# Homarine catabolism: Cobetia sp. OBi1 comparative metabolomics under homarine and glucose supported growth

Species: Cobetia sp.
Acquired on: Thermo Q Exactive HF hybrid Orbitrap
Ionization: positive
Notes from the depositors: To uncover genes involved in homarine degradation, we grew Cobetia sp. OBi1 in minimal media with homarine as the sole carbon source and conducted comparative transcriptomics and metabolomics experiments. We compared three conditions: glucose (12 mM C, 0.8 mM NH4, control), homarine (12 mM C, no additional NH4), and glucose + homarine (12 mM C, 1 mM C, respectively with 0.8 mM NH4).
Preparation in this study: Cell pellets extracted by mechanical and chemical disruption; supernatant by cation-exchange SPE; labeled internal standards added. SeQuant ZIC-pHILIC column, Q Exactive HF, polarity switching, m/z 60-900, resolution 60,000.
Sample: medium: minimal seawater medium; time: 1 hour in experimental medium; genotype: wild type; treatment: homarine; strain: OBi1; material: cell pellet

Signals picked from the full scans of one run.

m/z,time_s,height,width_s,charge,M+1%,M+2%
62.061,666,7.0e5,82,1,3,-
64.016,666,6.4e5,20,-,-,-
111.069,666,4.0e5,9,-,-,-
106.050,669,3.4e5,13,-,-,-
138.055,670,1.6e7,4,1,7,-
143.081,670,7.1e5,4,-,-,-
196.108,670,5.7e5,4,-,-,-
162.076,670,3.6e5,4,-,-,-
141.074,670,1.9e5,5,-,-,-
294.040,676,1.4e5,13,-,-,-
260.027,676,1.0e5,14,-,-,-
111.069,677,4.3e5,8,-,-,-
195.003,678,1.0e5,11,-,-,-
238.045,679,8.2e5,13,-,-,-
431.119,679,1.7e5,9,1,12,-
198.053,679,1.1e5,13,-,-,-
453.101,679,1.1e5,10,1,15,-
216.063,680,3.4e6,13,1,6,1
146.092,680,3.0e5,12,-,-,-
170.042,683,1.5e5,14,-,-,-
148.060,684,5.2e7,14,1,6,1
130.050,684,1.0e7,14,1,5,1
102.055,684,2.3e6,14,1,5,-
219.098,684,6.0e5,21,1,9,-
226.038,684,2.7e5,18,1,4,-
295.114,684,2.3e5,11,1,14,-
164.126,684,1.6e5,42,-,-,-
85.029,684,1.0e5,13,-,-,-
233.915,684,1.0e5,252,-,-,-
84.045,685,6.4e6,14,1,5,-
90.055,685,1.1e6,12,1,3,-
171.076,685,1.1e6,12,1,8,-
317.083,685,9.1e4,16,1,21,19
149.058,686,1.8e5,12,-,-,-
60.058,686,1.4e5,9,-,-,-
76.040,687,2.5e5,17,-,-,-
175.108,689,6.6e5,13,1,8,-
158.081,689,2.1e5,11,-,-,-
192.024,689,1.8e5,24,1,8,-
298.053,690,9.8e5,18,1,8,10
502.217,690,4.1e5,9,1,7,3
320.035,690,2.9e5,20,-,-,-
104.071,691,3.7e6,15,1,4,-
147.100,691,5.2e5,46,-,-,-
86.061,691,5.0e5,13,1,5,-
87.045,691,4.2e5,12,-,-,-
377.146,694,2.3e6,15,1,1,-
372.190,694,7.7e5,13,-,-,-
376.142,694,3.0e5,15,-,-,-
393.120,694,2.2e5,13,-,-,-
241.079,694,1.1e5,22,-,-,-
245.113,694,1.1e5,15,1,11,-
371.187,694,9.3e4,13,-,-,-
138.055,697,1.7e6,7,1,7,-
165.132,698,2.0e6,48,1,9,-
148.106,699,6.5e6,48,1,10,-
162.076,699,2.5e5,12,1,6,-
138.055,702,1.5e6,7,-,-,-
178.009,702,1.1e5,12,-,-,-
134.045,703,7.4e5,12,1,5,-
176.103,704,1.8e5,13,1,8,-
210.037,708,4.4e5,11,1,8,-
188.055,708,1.8e5,10,1,7,-
160.060,708,1.1e5,12,-,-,-
204.087,709,1.9e5,11,1,9,-
241.031,709,1.2e5,12,-,-,-
270.101,710,9.6e5,12,1,10,4
292.083,710,2.7e5,13,1,11,4
335.064,710,1.1e5,13,1,11,-
138.055,712,1.6e6,6,1,7,-
128.954,717,1.1e5,22,-,-,-
173.021,720,1.3e5,14,-,-,-
98.985,720,1.1e5,16,-,-,-
247.129,723,3.7e5,10,1,9,-
399.145,724,1.9e5,21,1,16,5
167.023,726,1.4e5,11,-,-,-
318.060,727,1.7e5,14,1,11,-
173.031,730,3.3e5,12,1,4,4
112.062,730,1.3e5,20,-,-,-
216.995,730,9.0e4,12,-,-,-
233.113,731,1.2e5,13,-,-,-
377.146,742,7.1e5,15,-,-,-
372.190,742,1.8e5,15,-,-,-
376.142,742,9.3e4,16,-,-,-
87.092,744,1.3e5,84,1,6,-
283.019,762,1.9e5,15,-,-,-
278.064,762,1.2e5,15,1,9,-
123.040,769,3.6e5,133,-,-,-
138.055,776,3.3e6,5,1,7,-
196.108,776,1.2e5,4,-,-,-
143.082,776,1.1e5,5,-,-,-
128.954,783,2.6e5,76,-,-,-
138.055,790,1.9e7,5,1,7,-
196.108,790,9.8e5,4,1,9,-
143.081,790,7.2e5,5,1,7,-
94.066,790,6.0e5,10,1,7,-
161.092,790,3.5e5,5,1,6,-
159.076,790,3.1e5,5,1,7,-
162.076,790,2.6e5,5,-,-,-
141.074,790,2.2e5,4,1,6,-
291.069,790,1.3e5,5,-,-,-
181.011,790,1.1e5,4,-,-,-
144.065,790,9.3e4,6,-,-,-
246.181,791,3.5e5,27,1,11,-
164.067,795,5.4e5,178,-,-,-
118.065,796,4.9e5,43,-,-,-
283.019,807,9.7e4,15,1,9,-
139.018,808,1.1e5,140,-,-,-
138.055,813,3.4e6,4,1,7,-
143.081,813,1.2e5,4,-,-,-
196.108,813,9.8e4,5,-,-,-
119.082,817,1.0e5,19,-,-,-
142.939,823,1.8e5,6,-,-,-
138.055,825,2.7e7,3,1,8,-
196.108,825,1.5e6,3,1,9,-
143.081,825,1.1e6,3,-,-,-
94.066,825,7.7e5,4,1,6,-
367.094,825,7.3e5,176,1,6,-
161.092,825,4.8e5,3,-,-,-
159.076,825,4.7e5,3,-,-,-
162.076,825,4.0e5,3,-,-,-
141.074,825,3.1e5,3,-,-,-
73.077,825,2.0e5,9,-,-,-
148.060,825,1.4e5,4,-,-,-
96.045,825,1.1e5,5,-,-,-
144.066,825,1.1e5,4,-,-,-
124.100,825,1.1e5,3,-,-,-
139.052,825,9.8e4,3,-,-,-
133.028,831,1.1e7,14,-,-,-
248.022,831,9.5e6,14,1,0,9
363.015,831,3.2e6,12,-,-,-
593.003,831,3.1e6,11,1,7,22
478.009,831,2.4e6,12,1,5,17
707.997,831,2.1e6,11,1,11,31
822.991,831,5.9e5,11,1,18,35
135.023,831,5.2e5,14,-,-,-
365.011,831,4.3e5,12,-,-,-
575.977,831,2.0e5,11,-,-,-
252.977,831,1.9e5,22,-,-,-
244.024,831,1.4e5,26,-,-,-
460.982,831,1.2e5,12,-,-,-
232.991,831,1.2e5,11,-,-,-
135.032,831,1.1e5,14,-,-,-
711.990,831,9.4e4,11,-,-,-
134.027,831,9.3e4,11,-,-,-
230.995,833,1.3e6,11,-,-,-
60.045,833,4.9e5,23,1,12,-
249.020,833,1.8e5,13,-,-,-
364.013,833,9.6e4,13,-,-,-
118.065,834,5.0e5,7,-,-,-
60.064,834,4.0e5,20,1,3,-
345.989,834,9.0e4,13,-,-,-
60.058,835,1.3e5,19,-,-,-
137.983,836,1.7e5,24,-,-,-
138.055,856,2.6e6,4,1,7,-
196.108,856,9.7e4,4,-,-,-
142.939,864,2.0e5,41,-,-,-
138.055,867,1.9e6,7,1,7,-
104.071,876,4.5e5,466,-,-,-
164.921,876,9.8e4,63,-,-,-
138.055,879,8.1e6,4,1,7,-
143.081,879,3.8e5,4,-,-,-
196.108,879,3.6e5,4,-,-,-
161.092,879,2.4e5,4,-,-,-
162.076,879,2.1e5,3,-,-,-
159.076,879,1.2e5,4,-,-,-
138.055,891,2.4e6,6,1,7,-
143.082,891,1.0e5,8,-,-,-
118.065,892,7.8e5,76,-,-,-
112.062,892,1.8e5,16,-,-,-
138.055,896,1.5e7,3,1,7,-
143.081,896,6.8e5,3,-,-,-
196.108,896,5.5e5,3,1,11,-
161.092,896,4.4e5,3,-,-,-
94.066,896,4.2e5,11,-,-,-
159.076,896,2.6e5,6,-,-,-
144.065,896,1.2e5,4,-,-,-
148.060,896,9.3e4,4,-,-,-
138.055,916,3.7e6,5,1,7,-
367.094,916,6.5e5,273,1,6,-
143.081,916,1.6e5,5,-,-,-
196.108,916,1.4e5,5,-,-,-
161.092,916,1.2e5,6,-,-,-
232.166,924,4.6e5,25,1,11,-
138.055,932,5.5e6,10,1,7,-
143.082,932,2.8e5,10,1,5,-
161.092,932,1.8e5,10,1,7,-
162.076,932,1.4e5,9,1,6,-
196.108,932,1.3e5,10,-,-,-
159.076,932,1.1e5,10,-,-,-
265.112,936,1.2e5,73,-,-,-
269.125,936,1.1e5,73,-,-,-
226.116,939,1.6e5,23,-,-,-
204.134,940,7.5e5,22,1,8,-
196.108,941,1.2e5,7,-,-,-
122.071,948,9.3e4,95,-,-,-
138.055,952,3.5e6,6,1,7,-
143.082,952,1.4e5,6,-,-,-
161.092,952,9.5e4,6,-,-,-
162.076,952,9.0e4,8,-,-,-
138.055,971,2.9e6,4,1,7,-
143.082,971,1.1e5,4,-,-,-
138.055,989,3.0e6,4,1,7,-
143.082,989,1.3e5,4,-,-,-
138.055,997,8.3e6,4,1,8,-
143.082,997,3.8e5,4,-,-,-
196.108,997,3.4e5,4,-,-,-
161.092,997,2.2e5,4,-,-,-
162.076,997,1.9e5,3,-,-,-
138.055,1003,2.1e6,4,1,7,-
143.082,1003,9.0e4,4,-,-,-
229.155,1013,1.3e5,26,-,-,-
138.055,1014,4.7e6,4,1,8,-
143.082,1014,2.1e5,5,-,-,-
161.092,1014,1.6e5,4,-,-,-
162.076,1014,1.3e5,4,-,-,-
196.108,1014,1.2e5,5,-,-,-
246.181,1018,3.8e6,25,1,12,-
138.055,1037,6.8e5,6,1,7,-
112.062,1041,9.4e4,22,-,-,-
257.933,1055,1.5e5,14,-,-,-
112.062,1083,1.6e5,18,-,-,-
138.055,1085,4.1e5,4,1,8,-
130.086,1085,1.6e5,30,1,7,-
147.113,1088,3.8e5,28,-,-,-
175.119,1136,7.5e5,30,1,6,-
184.124,1136,2.3e5,29,-,-,-
185.127,1137,5.2e6,29,1,0,-
138.055,1137,1.3e6,6,1,7,-
143.082,1137,6.5e5,5,1,6,-
207.109,1137,1.4e5,30,-,-,-
112.062,1174,1.2e5,21,-,-,-
255.098,1199,3.9e6,40,1,12,1
123.055,1199,2.9e6,40,1,6,-
164.067,1260,8.4e5,455,-,-,-
138.055,1279,4.0e5,6,1,7,-
138.055,1293,7.7e5,4,-,-,-
143.082,1293,1.5e5,4,-,-,-
123.041,1296,6.6e5,452,-,-,-
138.055,1316,2.1e5,8,-,-,-
